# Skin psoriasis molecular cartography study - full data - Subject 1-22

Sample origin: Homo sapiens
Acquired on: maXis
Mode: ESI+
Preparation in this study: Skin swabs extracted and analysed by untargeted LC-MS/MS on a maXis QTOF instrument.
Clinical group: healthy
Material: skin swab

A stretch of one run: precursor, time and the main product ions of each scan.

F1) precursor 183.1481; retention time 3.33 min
113.9660 10
123.0376 8
156.1383 40
156.8294 2
157.1409 30
159.9634 9
165.0149 10
165.0973 7
183.1518 100

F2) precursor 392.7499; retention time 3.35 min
89.0564 36
133.0843 100
150.0245 26
152.0488 17
153.0578 18
163.0748 23
165.1299 23
167.0386 29
175.0975 22
177.0511 20
177.1108 54
178.1178 23
179.0679 19
181.0530 19
194.0884 23
221.1358 23
262.0955 20
265.1604 24
283.1692 20
299.0894 22
305.1605 18
309.1612 25
331.1935 20
338.0614 21
372.2240 19
375.1843 38
391.1994 47
391.2376 20

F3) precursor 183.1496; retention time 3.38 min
77.9002 5
127.1113 9
141.9544 13
155.9393 14
156.1336 41
159.9697 29
165.0880 14
183.1457 100

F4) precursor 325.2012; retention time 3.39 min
99.0415 6
133.0610 8
135.0851 6
151.0781 7
163.0692 7
175.0700 7
181.0519 7
182.0496 5
185.1159 6
205.0333 2
205.1267 7
207.0852 7
239.0042 3
248.1333 7
266.0894 4
267.2680 8
280.0312 6
285.0021 7
285.0681 5
285.2862 8
295.1649 6
298.0341 6
303.0213 6
312.1419 7
319.0912 2
323.1449 3
325.1976 100

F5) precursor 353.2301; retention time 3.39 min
109.0659 27
123.0744 14
177.0543 16
195.0913 17
237.1077 7
251.1354 23
263.0699 18
281.1690 22
287.1236 4
293.1754 17
299.1648 15
306.1365 12
307.1094 12
311.8668 7
313.1409 21
316.0938 14
321.1705 9
351.1787 38
351.2137 10
353.2292 100

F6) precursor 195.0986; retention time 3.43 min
98.9223 14
136.9371 10
173.1315 7
187.8725 4
195.0959 100

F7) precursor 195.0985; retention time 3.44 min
177.1302 9
190.9606 7
195.1007 100

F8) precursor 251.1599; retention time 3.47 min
161.0949 11
167.0742 8
180.0800 11
211.0874 7
229.0679 11
245.0451 3
248.0050 8
251.1579 100

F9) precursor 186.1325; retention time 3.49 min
95.0884 17
99.0638 14
113.9601 10
119.9600 4
128.9539 7
145.0948 11
150.0959 11
157.0277 15
162.0906 13
163.1124 61
166.0193 12
167.1027 13
180.1133 12
181.1214 13
181.9531 23
186.1295 100

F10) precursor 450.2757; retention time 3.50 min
89.0600 28
101.0620 4
133.0862 100
134.0841 8
137.0564 5
151.1037 6
155.0993 12
175.0974 13
177.1096 43
193.1582 5
195.1195 4
221.1367 19
228.1341 5
239.1470 14
245.0318 5
265.1554 5
283.1800 7
284.1747 4
301.1078 4
309.1876 17
330.0371 4
356.0490 4
362.1675 6
377.2520 6
392.1428 6
411.1501 5
439.2611 5

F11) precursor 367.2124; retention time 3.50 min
127.0750 7
131.0874 10
137.0916 7
139.1092 6
161.0594 9
166.0806 7
179.0685 9
183.0987 7
191.1091 8
207.0968 10
221.0959 6
235.0501 12
251.1261 52
252.1324 19
262.1455 7
263.0778 9
265.1353 13
277.1020 6
279.1189 7
285.1845 7
293.1486 7
305.1325 10
309.1683 13
311.1199 8
333.2062 7
344.0519 9
365.1999 25
367.2080 100

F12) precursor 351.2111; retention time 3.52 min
123.0900 8
171.1091 9
181.0833 12
211.0940 6
219.0966 9
235.0852 7
236.1130 4
251.1223 7
257.0605 6
278.0920 8
293.1360 11
293.1740 5
299.1606 11
305.1667 4
315.1444 9
331.2169 7
333.2079 25
334.1364 4
349.1648 10
349.1963 18
351.2160 100

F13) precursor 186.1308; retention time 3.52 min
95.0830 5
97.0674 5
107.0499 8
125.0569 8
127.0943 7
143.9624 9
144.0000 11
145.0976 5
162.9057 6
163.1167 100
164.1165 14
166.1193 6
181.1224 24
182.1331 13
186.1302 90

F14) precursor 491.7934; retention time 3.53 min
89.0604 37
117.0913 10
133.0858 100
153.0890 9
167.0680 17
173.0795 10
177.1128 75
178.1112 9
200.1275 10
207.0552 11
214.0312 13
221.1395 10
223.1539 11
235.0495 10
249.0465 10
263.1322 15
278.0930 11
283.1742 29
309.1807 12
327.1972 17
331.2249 11
341.1617 9
347.1688 10
373.1240 11
423.2772 10
462.1773 11
465.3015 12
484.2810 10

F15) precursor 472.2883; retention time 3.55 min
87.0975 14
89.0600 71
90.0609 14
99.0424 12
119.0873 12
124.0818 21
127.0746 12
133.0868 88
139.0794 12
143.1068 12
177.0215 9
177.1132 100
178.1151 14
179.1384 15
193.1072 9
195.0267 10
202.1168 9
209.1537 9
221.0547 12
221.1388 20
245.1839 9
249.2001 15
265.1593 14
283.1714 15
319.1510 10
331.1443 11
367.0070 10
433.1412 12

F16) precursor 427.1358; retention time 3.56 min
101.0585 29
111.0727 14
139.1086 18
147.0785 9
167.0726 12
181.0472 12
183.1023 13
207.1361 8
230.0537 9
232.1402 13
233.1498 14
267.1510 12
280.9321 8
286.1101 10
323.0167 12
324.1147 12
335.2041 13
340.1182 9
371.1032 10
371.2055 8
383.1756 13
397.1334 9
409.4015 8
410.2647 17
411.0942 10
425.1291 10
425.2056 8
427.1337 100

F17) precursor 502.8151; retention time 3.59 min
89.0597 53
91.0646 7
117.0874 6
133.0852 100
134.0878 14
166.0911 6
169.1248 8
177.1131 71
210.1196 6
221.1336 20
222.1349 8
239.1605 9
249.1532 10
254.1557 6
261.1139 6
265.1484 11
283.1754 14
287.0921 6
309.1902 14
327.1960 8
370.2556 6
371.1155 8
371.2256 9
397.2416 7
411.1882 6
415.2514 6
441.2654 6
495.3077 6

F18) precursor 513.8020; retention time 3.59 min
89.0615 18
127.0719 16
133.0863 100
134.0902 25
136.1049 13
137.0581 21
151.0848 20
177.1127 87
187.1107 13
189.0481 15
209.0592 14
221.1362 20
223.0252 14
239.1270 20
249.1512 26
251.0717 17
253.1971 13
265.1669 19
275.0341 14
279.1205 15
298.1711 16
354.2209 15
371.2400 18
397.2425 23
399.1247 16
495.2832 19
505.2962 25
513.8090 35

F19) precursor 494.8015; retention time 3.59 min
87.0468 8
89.0604 13
105.0712 8
118.0941 8
127.0785 8
133.0867 100
134.0891 7
155.0688 8
155.0957 8
166.0662 8
177.1109 26
178.1194 20
219.1140 7
221.1344 22
237.1491 8
240.1414 8
241.0195 9
250.9672 6
252.0799 9
265.1830 8
267.1587 6
278.1311 7
284.1758 6
307.1573 8
332.1910 7
426.2189 6
428.2582 7
493.2769 16

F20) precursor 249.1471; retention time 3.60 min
104.0565 9
127.0731 2
177.0613 7
184.0786 10
214.1505 12
249.1459 100

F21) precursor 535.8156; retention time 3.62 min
89.0585 69
91.0638 13
131.0695 10
133.0844 95
134.0879 21
175.0941 29
177.1104 100
194.1382 10
221.1353 47
222.1439 11
223.0901 12
245.1385 13
246.9201 12
253.0739 10
265.1679 10
267.0432 10
268.1255 14
285.1795 11
309.1999 11
375.2092 10
379.1716 10
393.2062 11
401.0823 11
402.0560 10
483.7834 12
521.3282 14
527.3086 14
527.8026 17

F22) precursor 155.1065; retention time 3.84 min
85.0997 22
91.0517 18
93.0687 21
95.0495 15
95.0861 33
109.1025 21
113.0568 19
119.0848 31
137.0947 50
155.1043 100

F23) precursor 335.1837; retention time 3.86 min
107.0869 9
112.0847 10
137.0590 7
139.0413 13
168.0876 10
216.1162 8
231.1628 8
246.1116 12
265.0714 9
273.1654 7
282.0261 10
283.0832 10
292.2027 11
319.2919 7
332.6700 4
335.1807 100

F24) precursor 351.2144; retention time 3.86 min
111.0819 2
127.1111 2
133.1002 2
183.1024 1
195.1372 2
196.1412 1
204.1083 1
205.1151 2
224.1082 2
260.1010 1
267.1460 1
273.1105 2
277.1017 2
293.1275 1
295.1376 1
303.1472 2
333.1740 2
349.1542 2
349.2021 11
351.2122 100

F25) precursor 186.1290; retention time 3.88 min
89.0430 8
109.0319 6
118.9418 4
121.0688 8
123.1162 5
127.0920 11
135.0228 5
143.0846 5
145.1048 8
146.1046 4
159.0811 5
163.1152 100
164.1160 16
165.1163 5
167.1169 7
181.1255 25
186.1305 90

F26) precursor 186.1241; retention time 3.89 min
75.0241 8
77.0066 11
89.0420 24
99.0644 18
114.9714 11
127.0924 14
145.0992 7
146.1035 12
163.1135 88
164.1133 9
177.0189 10
181.1245 100
182.1296 6

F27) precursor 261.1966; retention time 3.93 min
169.0473 7
178.9426 9
209.1571 6
225.0627 4
225.1430 8
229.0440 9
243.0536 9
245.0827 7
261.1980 100

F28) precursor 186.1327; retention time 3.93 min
89.0430 7
99.0686 11
119.9741 8
125.0295 6
145.1071 18
151.1108 7
161.0965 7
163.1132 100
164.1172 8
171.0628 5
181.1249 39
186.1304 57

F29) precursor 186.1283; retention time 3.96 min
127.0951 21
145.1035 16
145.9263 6
163.1157 100
164.1062 5
164.1227 14
168.0742 6
169.0904 6
181.1318 15
181.9473 5
182.1308 5
186.1322 57

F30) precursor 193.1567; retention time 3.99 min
116.9689 30
117.0864 61
134.1043 74
136.1145 67
175.1477 44
176.1483 51
191.0212 45
193.1601 100

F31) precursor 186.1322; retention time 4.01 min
75.0251 6
79.0158 7
93.0400 7
98.0458 5
99.0618 7
127.1039 6
143.9943 4
145.1036 14
146.1067 5
161.0910 6
163.1133 89
164.1158 10
167.1158 5
181.1218 38
183.1250 7
186.1296 100

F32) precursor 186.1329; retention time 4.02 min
93.0331 12
104.0706 7
127.0924 23
145.1039 22
163.1157 100
164.1172 5
167.0569 10
181.1241 35

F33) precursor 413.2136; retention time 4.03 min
102.0693 18
123.0771 18
133.0807 24
175.0742 15
206.0919 12
209.0776 9
209.1524 17
211.1025 10
219.1284 14
221.1533 21
227.0994 10
253.1483 12
255.1620 10
260.2058 15
265.1205 11
265.1507 9
285.1362 10
299.1642 13
322.1874 12
375.2622 12
377.2267 13
379.2122 11
394.2068 11
394.2488 12
395.2531 10
397.2077 11
411.2715 12
413.2126 100

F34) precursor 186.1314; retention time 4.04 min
127.0932 4
145.0971 5
163.1149 100
164.1142 8
181.1243 34
182.1230 8
186.1309 63

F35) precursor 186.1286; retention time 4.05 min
99.0645 4
127.0944 6
145.1036 13
163.1149 100
164.1177 18
181.1273 26
182.1226 6
186.1315 60

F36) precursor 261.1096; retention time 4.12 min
111.1177 10
143.1157 10
151.0753 7
201.0905 10
201.1165 10
261.1066 100

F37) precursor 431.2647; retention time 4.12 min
149.1238 17
171.1002 17
172.1191 15
184.0675 26
189.1097 18
203.1076 16
207.0862 27
219.0973 13
221.0678 24
235.1117 13
238.9653 21
243.1784 49
261.1884 24
273.1932 12
287.1325 23
314.1883 12
333.1269 24
361.2647 23
362.0580 13
386.0836 12
396.2849 23
401.2581 61
402.2567 26
403.2473 14
406.9864 11
415.2321 23
415.2692 40
431.2604 100

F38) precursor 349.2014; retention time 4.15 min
89.0576 69
125.0981 71
138.0916 100
195.0570 38
201.1113 36
215.1395 20
220.1298 42
229.9810 68
261.1501 35
265.1328 89
275.1133 57
295.1353 53
311.2141 70
329.1022 40
330.1952 57

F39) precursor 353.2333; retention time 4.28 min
108.0802 10
109.1058 10
110.0678 12
125.0628 9
160.1303 19
167.1082 8
177.1362 13
189.1124 15
215.1395 10
223.0944 11
237.0169 15
253.0153 20
263.0863 11
269.0638 10
277.1784 4
332.0980 8
335.2195 9
337.1503 12
351.2235 11
353.2284 100

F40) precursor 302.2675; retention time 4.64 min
158.0653 22
173.1163 10
195.1358 28
199.9895 18
200.2045 24
234.2174 21
236.2382 15
237.2184 21
247.1278 16
249.0045 5
256.1638 18
262.1207 17
265.1891 19
265.2238 19
266.2491 100
267.2648 5
283.8370 8
284.2528 25
284.6930 6
285.1796 15
285.2650 25

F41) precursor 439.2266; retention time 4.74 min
103.0551 18
165.0928 15
210.1139 15
215.0537 9
228.1270 13
235.1292 19
246.0784 18
267.1198 9
287.1227 15
335.1360 9
336.2884 5
357.2756 12
372.1265 10
382.1060 9
387.2174 11
390.9568 17
420.0743 14
421.2543 8
435.1903 7
437.2156 11
439.2276 100

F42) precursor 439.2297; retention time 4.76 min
109.1055 5
149.0968 5
163.1081 6
177.1101 4
178.0558 5
221.1440 10
229.0621 5
237.0872 4
255.1537 4
265.1031 4
282.0365 4
299.0437 5
318.2796 6
335.1437 4
353.1638 5
353.2522 5
359.2503 3
369.1603 3
379.2372 5
382.1667 3
413.0655 4
420.2392 4
424.2513 4
424.2928 4
436.2520 6
437.2477 4
437.2809 5
439.2293 100

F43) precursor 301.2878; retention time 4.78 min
129.0521 4
240.2317 100
277.1336 5

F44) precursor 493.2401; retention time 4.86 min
97.0791 6
109.0984 8
114.0994 10
143.1101 11
150.0208 10
151.0795 12
153.0543 12
177.1093 6
189.0899 8
192.0752 5
235.0724 11
249.1082 7
278.1395 11
315.1945 8
316.2844 12
323.1509 11
333.1992 12
343.1554 6
354.1575 8
359.1875 8
401.2948 6
415.2485 10
455.2494 6
475.3121 6
490.2658 7
490.3564 7
491.2926 9
493.2423 100

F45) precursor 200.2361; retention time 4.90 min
117.9529 4
141.0531 12
176.9651 10
198.0099 11
200.2353 100

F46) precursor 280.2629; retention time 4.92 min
146.9623 12
149.0247 14
177.1600 9
183.1063 10
237.1581 12
239.1372 8
250.2516 9
251.2572 7
254.0403 11
277.1477 9
278.2596 13
280.2604 100

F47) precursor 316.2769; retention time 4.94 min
104.0451 6
119.0863 8
145.1079 7
151.0306 4
161.0924 6
165.0849 5
196.1280 8
197.1924 7
244.1171 7
250.2498 8
263.2397 9
269.2630 6
278.2546 11
279.2930 5
280.2639 100
281.2630 17
294.9821 5
298.2714 30
299.2771 14

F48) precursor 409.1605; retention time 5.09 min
80.0912 2
123.0396 5
125.0853 5
160.0323 4
183.0445 7
229.0501 3
237.1100 6
249.1519 8
266.1446 6
274.1182 4
275.0806 3
318.2700 5
375.2184 6
383.1855 5
389.2054 7
389.2387 7
393.2593 3
407.2008 4
407.2726 7
409.1661 100

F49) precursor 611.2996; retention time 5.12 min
89.0538 4
97.0628 4
128.1184 3
159.0965 3
178.1204 4
183.1412 3
197.0798 3
211.0852 3
249.1112 6
266.1469 3
267.0885 5
281.2055 4
303.1881 3
374.2220 3
385.2107 3
403.2086 4
415.2645 3
423.2028 7
424.2046 4
437.2122 12
438.2145 6
451.2969 4
504.3279 3
535.2925 3
536.3104 3
609.3176 7
609.3633 3
611.3049 100

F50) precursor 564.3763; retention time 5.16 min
125.0588 37
217.1382 61
223.1512 36
234.1884 40
247.0905 37
253.1421 36
257.1472 37
263.0993 37
267.1998 53
283.1622 34
291.1192 35
359.2504 85
373.2034 34
387.2421 73
391.1732 38
409.2583 44
415.2388 40
423.0967 40
425.0994 37
530.3408 61
534.6326 36
544.1288 39
546.3744 51
547.3221 79
547.3519 100
547.4061 35
548.3340 71
561.3475 69

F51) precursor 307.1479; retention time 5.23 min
97.1006 24
125.0991 30
165.1304 22
190.1249 32
191.0618 18
199.0604 23
209.0435 30
217.0813 19
227.0577 90
245.0715 27
249.0688 27
249.1467 23
260.9861 25
263.0836 100
264.0719 25
289.1736 20
291.1920 5
